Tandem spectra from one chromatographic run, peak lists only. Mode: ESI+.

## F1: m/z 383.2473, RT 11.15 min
106.9121 10
145.0063 8
158.9918 9
184.1483 13
186.0302 10
203.0831 8
215.9183 10
217.1080 10
218.0997 9
234.1299 11
245.3029 9
256.2997 10
272.1507 9
286.1427 8
296.3219 8
315.2102 14
316.2129 15
317.2072 16
342.2223 100
343.2250 26
344.2159 37
345.2192 29

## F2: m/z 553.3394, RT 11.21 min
226.9503 3
385.1522 3
426.1995 3
441.2129 11
442.2149 8
492.4571 4
497.2779 100
498.1771 4
498.2814 38
499.2826 10
499.7896 3
511.5604 3
550.5882 8
550.6263 4

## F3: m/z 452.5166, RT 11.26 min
116.1074 2
140.9581 2
158.9617 5
226.2607 2
226.9439 4
229.2705 2
237.0750 3
247.1080 2
256.2487 2
257.2632 2
260.0225 2
296.3424 2
362.9266 3
365.0469 2
385.1778 2
390.9856 2
447.5313 2
450.3550 3
450.4606 2
450.5028 3
450.8596 3
452.5174 100

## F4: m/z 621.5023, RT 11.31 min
158.9747 12
200.1595 9
226.9470 31
279.1910 100
280.1928 27
281.1980 11
311.3000 10
362.9327 17
366.8876 10
420.8818 22
466.3110 11
492.5523 11
498.3914 10
520.3651 10
546.5334 9
566.8742 9
581.3756 11
582.4822 12
618.4197 10
618.5062 19
619.5872 15
621.4995 76

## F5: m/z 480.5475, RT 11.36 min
175.9574 3
226.9494 3
242.2905 4
256.2663 3
258.2785 3
285.1829 3
324.3605 3
338.2201 4
383.1572 3
439.1323 3
441.1382 3
441.3009 13
442.0065 3
445.0419 2
462.5425 3
478.2375 3
478.4987 4
480.5485 100

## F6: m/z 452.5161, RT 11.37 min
188.9896 5
214.2598 4
216.9250 5
228.2676 4
242.2801 5
250.9803 4
256.0634 4
259.0179 6
261.0463 5
321.2673 5
370.8108 4
381.3011 4
414.2776 5
414.9747 7
430.9129 5
450.1953 4
450.2502 5
450.5164 6
450.7820 4
452.5164 100

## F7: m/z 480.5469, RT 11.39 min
140.1798 55
143.0770 52
155.8999 55
244.9843 51
256.3226 63
272.2845 69
297.1949 49
302.2158 58
305.9612 55
320.9343 55
411.4043 55
439.0209 55
439.2290 56
441.2438 39
441.3860 89
442.4057 100
459.5035 49
477.4247 55
478.4603 83

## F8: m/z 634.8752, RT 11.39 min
90.9956 7
123.1650 8
157.0229 8
159.0013 40
160.0027 10
162.0867 7
227.0059 100
228.0157 8
245.1338 8
295.0142 9
363.0140 70
364.0202 12
366.3901 7
431.0149 50
432.0227 16
433.0190 13
499.0239 20
503.0164 8
537.7121 9
540.9109 7
562.7045 7
577.9642 9

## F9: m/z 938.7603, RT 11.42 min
159.0009 26
159.1880 10
222.0202 10
227.0058 100
277.2173 9
285.9147 9
295.0063 14
363.0051 15
385.3254 9
388.9483 9
420.9250 9
431.0152 22
431.0704 9
489.0035 10
494.6907 16
495.6906 12
522.7227 13
529.3809 9
546.3693 9
567.0296 21
592.9620 9
635.0335 13

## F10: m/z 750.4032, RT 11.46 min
227.0619 3
457.0555 4
494.7978 3
653.6311 6
693.6865 9
696.6930 5
709.7244 100
710.0887 3
710.7275 46
711.7255 49
712.7277 17
713.7353 5

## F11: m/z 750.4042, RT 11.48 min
693.6843 5
694.6853 4
709.7219 100
710.7275 48
711.7231 50
712.7246 19
713.7311 5

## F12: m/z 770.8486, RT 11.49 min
159.0422 41
161.2122 8
201.0468 10
227.0603 100
265.0672 7
283.0662 8
361.1235 8
363.1020 49
417.2187 10
418.2114 7
431.1223 58
473.2909 11
494.7967 13
499.1446 28
500.1499 15
564.2312 7
567.1653 26
635.1810 10
636.1800 8
688.1120 8
703.2032 13
770.8492 8

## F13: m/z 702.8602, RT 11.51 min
147.1869 8
159.0402 35
160.0418 13
217.0244 9
227.0598 83
228.0685 8
233.1565 10
252.9952 14
289.2332 16
345.3206 11
363.1022 54
364.1011 9
431.1227 100
432.1242 9
433.1335 9
494.8042 11
499.1435 30
500.1921 8
501.1588 10
567.1562 29
699.3387 9
701.0963 8

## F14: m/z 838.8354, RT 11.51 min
153.9309 7
159.0427 15
173.1964 6
227.0608 100
291.2980 6
291.3374 6
295.0838 10
363.0992 16
365.2003 8
431.1242 12
475.4130 6
499.1420 9
503.1395 6
522.8475 6
567.1637 37
585.7072 7
635.1829 15
698.8444 7
703.2002 22
704.2252 11
771.2309 11
775.2195 6

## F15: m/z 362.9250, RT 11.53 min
90.9956 3
98.1144 4
122.1572 4
147.0548 3
159.0419 54
160.0440 8
165.1705 4
227.0631 100
228.0690 6
229.0569 4
237.1907 5
319.2122 6
319.2940 4
322.6573 3
360.3563 3
361.3282 4
361.3718 3
361.3985 4

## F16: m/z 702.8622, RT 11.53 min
132.1632 11
133.0619 8
147.1949 8
159.0405 39
161.0441 7
217.2514 8
227.0621 81
229.0659 7
243.0519 10
289.2381 13
292.2891 8
295.0755 23
345.3300 10
363.1032 12
401.4154 10
431.1235 100
432.1307 7
445.4526 12
499.1491 11
567.1652 15
699.3312 10
699.8325 13

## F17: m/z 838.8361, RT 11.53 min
147.0838 7
159.0396 12
163.0181 5
227.0624 100
295.0906 6
321.0132 6
321.1143 7
371.0309 6
417.0746 6
431.1215 36
511.4643 6
529.7100 7
567.1669 41
568.1615 5
585.7416 6
635.1810 18
636.1914 8
703.2090 22
704.2111 10
705.2045 6
769.8597 7
771.2270 6

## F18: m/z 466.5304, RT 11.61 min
158.9998 100
184.9287 51
227.0083 77
228.0085 44
254.2724 32
296.0198 30
333.2804 32
344.9773 33
363.0189 72
388.9502 32
449.1451 37
450.4454 42
463.4757 25
464.3747 33
464.4133 38
464.5344 30

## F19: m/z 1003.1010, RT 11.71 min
158.9651 19
226.9503 22
320.8773 9
362.9282 24
399.4133 8
430.9106 10
456.8408 9
494.5631 100
495.5643 27
538.2520 7
566.3314 8
566.9031 7
685.4654 7
694.9296 8
702.8630 11
811.2076 7
815.5578 10
868.7274 8
919.9825 7
977.0755 13
999.7527 11
1000.9164 8

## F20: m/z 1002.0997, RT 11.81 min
184.8889 6
217.1159 6
226.9511 30
226.9807 7
227.9672 6
362.9254 11
430.9042 7
438.1490 6
494.5672 100
495.5722 50
496.5619 8
498.9111 10
508.5312 6
523.6462 5
537.2454 9
566.3243 7
607.6874 7
702.8603 7
794.8117 5
815.5550 8
936.7551 6
999.7484 9

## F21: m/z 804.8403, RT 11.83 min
107.9683 7
146.1160 15
148.9805 7
226.9524 100
294.9369 21
352.9009 8
362.9254 26
363.9323 15
379.9195 8
430.9119 54
498.9034 16
500.9056 10
566.8898 8
634.8796 35
635.8768 11
636.8897 7
669.1644 7
693.8227 7
702.8323 11
709.3555 8
770.8516 15
801.6365 11

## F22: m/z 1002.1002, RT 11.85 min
226.9518 22
227.9525 6
353.0930 4
362.9267 12
430.9150 10
456.8459 4
494.5651 100
495.5677 43
496.5782 13
497.5700 4
498.8861 4
508.5494 5
522.5953 6
537.2465 4
544.5657 4
634.8726 6
668.3257 5
684.3644 5
702.8622 13
815.5372 5
885.5543 4
998.6920 4

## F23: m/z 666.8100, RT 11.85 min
122.0954 9
158.9621 22
159.1199 11
162.9356 9
199.9918 9
201.1023 9
226.9501 100
282.3075 11
294.9420 17
311.2867 9
362.9292 32
378.8923 9
384.3848 9
420.8183 9
430.9108 44
462.8433 8
498.9042 15
511.5615 14
547.4631 9
566.9100 9
636.4083 10
664.6518 9

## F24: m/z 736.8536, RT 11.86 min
158.9661 15
226.9510 100
227.9525 9
252.8700 11
294.9336 17
362.9250 25
430.9111 27
438.4954 9
454.8410 10
494.5608 13
495.5652 17
496.5788 11
498.8978 16
505.5783 10
534.8189 11
548.8704 9
566.8841 16
683.7520 13
702.8538 10
724.7615 9
733.3762 9
734.7944 11

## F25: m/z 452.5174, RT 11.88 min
226.9516 5
256.3002 4
259.0194 8
262.0263 7
317.9139 7
413.2800 7
452.5222 100

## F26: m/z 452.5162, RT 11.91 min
179.9841 5
187.0370 5
198.2092 5
223.1146 7
226.9511 5
227.2481 6
229.2689 6
252.8777 5
259.0328 6
276.9308 7
289.9243 6
300.3217 6
320.8668 5
334.3357 5
337.1657 7
338.3692 5
353.1312 8
391.3737 6
430.9164 8
445.9606 5
446.4567 6
452.5229 100

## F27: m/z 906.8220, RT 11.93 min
226.9517 100
227.9524 14
362.9261 21
430.9154 22
494.5691 29
503.2381 36
522.2578 12
538.2610 18
565.2479 21
566.2377 20
566.8879 23
606.2516 19
607.2429 13
625.2690 28
626.2564 14
634.8766 44
702.8724 27
770.8649 40
838.8463 23
885.5518 12
903.5676 35
904.5690 39

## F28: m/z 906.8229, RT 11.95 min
158.9626 16
226.9513 100
362.9288 34
430.9135 41
494.5627 12
498.9052 11
522.2518 14
537.2537 13
538.2521 15
565.2530 21
566.2516 15
566.8860 21
582.2825 12
625.2669 24
634.8763 55
702.8651 52
770.8480 59
771.8495 15
839.8506 12
903.5638 72
904.5629 55
906.8281 18

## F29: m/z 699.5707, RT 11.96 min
129.0605 9
158.9632 22
226.9529 92
227.9599 8
294.9416 11
311.2926 7
345.1601 6
362.9274 11
363.9419 9
419.1793 7
430.9130 100
454.4980 6
496.9345 7
498.9009 11
499.9149 8
530.5340 7
538.8180 8
566.8873 24
568.8867 8
649.4854 6
664.4888 7
699.5727 42

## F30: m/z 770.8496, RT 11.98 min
90.9757 8
112.1103 8
132.0802 9
135.1145 8
147.1349 10
158.9626 26
226.9513 100
264.1168 8
269.1183 8
362.9243 21
371.1637 8
418.0173 10
430.9143 64
456.8374 9
469.9130 8
473.0746 12
498.8996 31
566.8859 54
634.8779 26
666.3450 8
702.8546 11
768.8501 10

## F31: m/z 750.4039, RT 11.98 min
226.9503 23
243.9391 6
294.9526 5
335.0724 7
362.9161 9
410.1762 5
420.8911 5
430.9138 9
432.0749 7
494.5657 21
653.3170 5
685.2922 5
685.4333 16
686.4366 13
694.3495 8
709.3766 100
710.3815 38
711.3796 53
712.3795 29
713.3796 8
746.8446 8
747.8459 7

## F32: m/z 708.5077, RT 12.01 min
226.9549 14
301.1814 9
336.9219 12
383.1414 12
439.2017 35
440.2099 13
495.2662 97
496.2668 32
551.3274 39
552.3301 33
553.3234 9
583.5948 8
607.3831 11
608.3987 12
637.9945 8
663.4520 100
664.4506 31
665.4649 15
705.4055 8
705.4757 14
706.4564 13
708.5103 81

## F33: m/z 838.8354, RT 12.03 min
158.0097 9
158.9648 29
174.0832 9
175.1238 10
179.1587 9
226.9511 100
227.0160 10
228.9514 9
291.1897 9
300.1581 11
362.9232 20
430.9159 25
436.2563 8
498.8963 17
509.8076 9
566.8875 39
567.8803 10
634.8789 21
685.4338 14
702.8610 44
703.8766 15
770.8593 19

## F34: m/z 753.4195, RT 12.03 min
158.9694 4
226.9506 12
298.9248 4
362.9155 4
430.9130 3
444.9837 3
466.5334 4
685.4342 100
686.4400 52
687.4420 22
688.4482 5
693.3450 4
709.3815 26
710.3844 14
711.3798 17
712.3823 8
713.3935 7
716.9813 3
726.4547 4
738.7154 4
750.5153 4
753.4183 22

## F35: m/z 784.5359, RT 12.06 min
65.8876 7
107.0689 6
118.0885 7
118.1196 22
119.1173 6
122.0952 100
123.0920 37
124.0866 24
125.0929 11
125.1088 9
158.9628 11
226.9495 15
430.9070 7
458.2121 7
495.2637 11
608.4081 6
685.4319 43
686.4382 15
687.4282 11
719.8430 7
780.7105 7
781.5199 6

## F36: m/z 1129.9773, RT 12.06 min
158.9650 4
226.9510 6
284.1658 3
362.9207 4
430.9069 6
446.8778 4
447.9072 3
464.5607 4
465.5245 3
466.5325 100
467.3822 4
467.5377 40
468.5393 6
470.1815 4
536.5679 3
592.7997 5
624.8560 4
685.4330 5
686.4167 5
702.8653 4
990.8516 3
1129.9872 7

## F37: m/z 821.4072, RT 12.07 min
140.0925 4
156.1753 4
157.1222 5
159.0007 7
161.1450 11
162.1509 10
227.0060 9
409.1863 4
448.0040 7
488.4603 5
514.9930 4
594.5327 5
685.5967 100
686.4881 4
686.5995 54
687.6045 17
688.5900 6
718.7136 4
726.6249 9
727.6251 5
779.2187 5
819.8921 5

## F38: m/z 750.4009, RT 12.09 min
141.0081 4
149.0331 4
159.0050 5
227.0089 10
295.0093 4
363.0099 4
367.0149 6
448.0014 4
512.9848 4
651.0138 5
677.5313 4
685.4246 4
685.5980 100
686.5989 33
686.7020 4
687.6097 13
709.5465 39
710.5498 22
711.5502 24
712.5545 12
747.6687 6
748.8242 4

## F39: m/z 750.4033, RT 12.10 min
227.0053 25
252.9404 10
273.2124 9
299.0002 10
339.0350 10
363.0119 13
383.3050 8
384.3073 9
444.9228 9
448.0166 8
495.6991 8
669.3207 9
685.5315 9
685.6003 100
686.6077 34
709.5480 98
709.7049 11
710.5532 52
711.5502 48
712.5560 41
734.5560 9
747.0174 10

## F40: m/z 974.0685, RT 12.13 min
159.0037 7
227.0068 47
295.0076 10
363.0144 23
431.0129 14
467.6521 7
494.6840 100
495.6894 38
577.4141 7
578.4039 6
579.4490 6
605.4164 11
635.0302 15
685.6033 6
692.5460 9
693.5546 7
703.0322 15
771.0442 15
839.0391 9
840.0462 8
907.0244 7
907.0887 6

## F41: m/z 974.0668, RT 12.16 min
159.0434 13
227.0602 53
295.0786 22
363.1028 38
408.0802 8
431.1235 28
432.1285 18
466.7575 25
467.7645 10
494.8029 100
495.8087 37
496.8127 11
567.1646 15
578.5634 11
579.5700 11
635.1786 8
703.1992 27
771.2333 16
839.2564 14
970.1063 9
971.1472 24
972.1584 11

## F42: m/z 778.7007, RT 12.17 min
107.1143 54
116.1530 71
122.1534 61
159.0382 44
207.2052 79
227.0584 96
244.0610 67
302.3147 57
363.1026 60
371.3368 73
437.0919 36
464.9290 60
490.0977 56
494.7939 100
522.8408 50
523.8508 50
641.1807 61
685.7614 63
687.4829 57
707.8851 57
776.2524 41
776.9463 80

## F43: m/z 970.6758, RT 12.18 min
159.0392 26
227.0611 100
295.0833 16
302.3355 12
363.0982 21
431.1186 27
466.7600 22
467.7597 15
488.7128 12
494.8065 96
495.8058 20
496.8133 11
499.1490 9
508.7875 12
567.1581 11
570.6493 13
691.7033 11
693.7209 15
703.1995 16
704.2066 12
839.2402 10
866.0058 9

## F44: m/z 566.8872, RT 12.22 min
159.0419 43
227.0610 100
228.0741 7
277.0392 5
295.0771 21
297.1538 6
299.3473 6
301.3519 5
363.1011 67
364.1019 14
365.1083 5
431.1192 41
435.1691 5
438.7437 6
465.7386 6
503.1162 6
509.5714 5
510.7969 6
521.8333 6
530.7889 5
563.6064 6
563.7151 6

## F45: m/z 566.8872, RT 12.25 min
91.0013 12
159.0011 78
183.1292 8
227.0071 100
228.0066 8
249.1674 10
256.3223 8
295.0092 27
320.2605 8
361.9720 12
363.0133 84
364.0138 31
365.0163 9
427.9718 8
431.0158 56
446.9514 8
500.0027 8
511.6804 8
521.7232 8
524.6052 8
530.6498 9
564.7345 9

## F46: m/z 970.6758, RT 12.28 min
226.9505 100
228.9760 11
305.1830 10
362.9306 42
430.9144 15
441.3187 11
466.5366 14
467.5330 14
494.5633 11
498.8969 20
566.8826 25
578.2923 23
605.2746 20
634.8856 24
635.8730 11
649.3677 10
702.8619 31
711.5468 11
770.8401 16
838.8434 32
906.8364 13
970.6805 27

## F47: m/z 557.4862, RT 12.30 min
158.9666 6
226.9534 6
279.1909 37
280.1927 7
281.0979 6
329.2507 9
352.7960 7
359.1837 8
362.9467 6
387.6903 7
411.1445 6
422.8781 6
488.7765 8
490.3795 11
509.0296 6
554.3879 7
554.5650 6
554.8677 9
555.2921 7
555.5768 8
555.8536 8
557.4885 100

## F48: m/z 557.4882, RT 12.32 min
158.9792 11
226.9721 9
255.3073 10
279.2168 100
280.2230 36
281.2236 13
327.1747 10
336.9640 11
352.9308 9
420.9257 8
421.9389 10
434.9202 10
513.2746 9
516.5697 19
517.5706 26
526.3849 12
535.0650 10
554.5804 11
554.9192 11
555.3875 39
555.5148 11
555.6393 8

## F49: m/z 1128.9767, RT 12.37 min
158.9813 66
198.9874 83
226.9792 80
330.3795 74
362.9664 100
430.9696 96
438.2492 53
447.9711 53
449.9645 55
498.9614 71
499.9677 55
515.9465 54
583.5476 50
770.9422 53
778.7631 54
827.7289 53
832.9254 75
837.3199 50
946.8957 53
991.9493 55
1069.8962 67
1076.8152 53

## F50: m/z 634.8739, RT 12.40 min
158.9837 39
159.9837 7
226.9812 100
228.0146 7
228.9834 7
279.2316 11
294.9764 21
295.9778 9
340.4016 9
355.1295 10
362.9724 71
363.9757 23
430.9692 70
431.9764 12
432.9684 8
499.0047 10
501.0610 8
513.6546 10
567.4541 8
569.5328 8
599.9495 9
631.5286 7

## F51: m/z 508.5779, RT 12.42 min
230.9512 56
256.2921 61
257.2982 100
307.1816 56
320.9016 52
369.2083 54
371.2075 49
420.7980 68
430.9767 63
439.1904 44
441.3526 44
447.9502 51
469.4426 52
471.1632 76
503.4336 56
505.5708 70
505.8795 51
506.5955 35

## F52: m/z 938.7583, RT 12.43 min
226.9799 100
227.9753 13
277.2177 8
294.9773 11
362.9709 25
420.9368 11
430.9696 22
498.9619 14
522.6767 8
522.7154 9
566.9562 13
634.9576 23
702.9585 11
716.9222 7
770.9424 16
772.9167 8
906.9298 8
907.9491 9
908.9510 7
931.6607 8
935.8514 8
936.8990 7

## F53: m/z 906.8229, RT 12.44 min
158.9622 25
226.9512 71
362.9231 24
430.9089 21
461.2390 13
498.8985 13
537.2222 85
538.2269 23
555.2334 69
556.2338 24
566.8859 13
581.2124 57
582.2159 29
587.2592 45
599.2285 11
613.2374 33
614.2395 20
631.2490 100
632.2469 38
634.8713 24
702.8545 33
770.8390 14

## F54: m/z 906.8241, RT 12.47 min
226.9499 69
362.9225 27
430.9095 20
511.2419 12
537.2230 85
538.2225 23
555.2332 60
556.2367 30
566.8938 12
571.2261 14
581.2112 47
582.2145 18
587.2590 56
588.2673 15
613.2343 36
631.2495 100
632.2534 31
634.8705 15
702.8578 17
770.8564 13
838.8400 15
903.5509 12

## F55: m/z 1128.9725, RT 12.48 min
200.9459 7
226.9465 21
362.9272 16
404.3425 10
430.9134 13
430.9568 8
453.8668 7
466.5322 100
467.5395 27
468.5417 8
522.9290 8
524.8195 7
566.8856 10
587.8846 8
650.8506 9
758.6053 8
770.4869 7
806.8268 7
873.1569 7
974.8002 7
1007.7542 8
1049.7316 8

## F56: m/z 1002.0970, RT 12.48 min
158.9606 8
226.9505 17
354.8984 15
362.9192 11
420.8771 20
456.8355 9
466.5299 100
467.5323 29
468.5383 18
494.5610 30
495.5632 14
522.5974 12
523.6045 11
621.4158 9
633.8915 11
634.8748 14
669.7220 9
702.8519 19
711.3387 9
906.8022 9
943.3046 8
999.7232 11

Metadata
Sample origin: Cyanobacteria
Acquired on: maXis
Preparation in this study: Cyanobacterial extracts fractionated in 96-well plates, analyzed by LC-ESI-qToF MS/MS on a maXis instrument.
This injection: method: LC-ESI-qToF MS/MS, maXis
Data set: Cyanobacteria
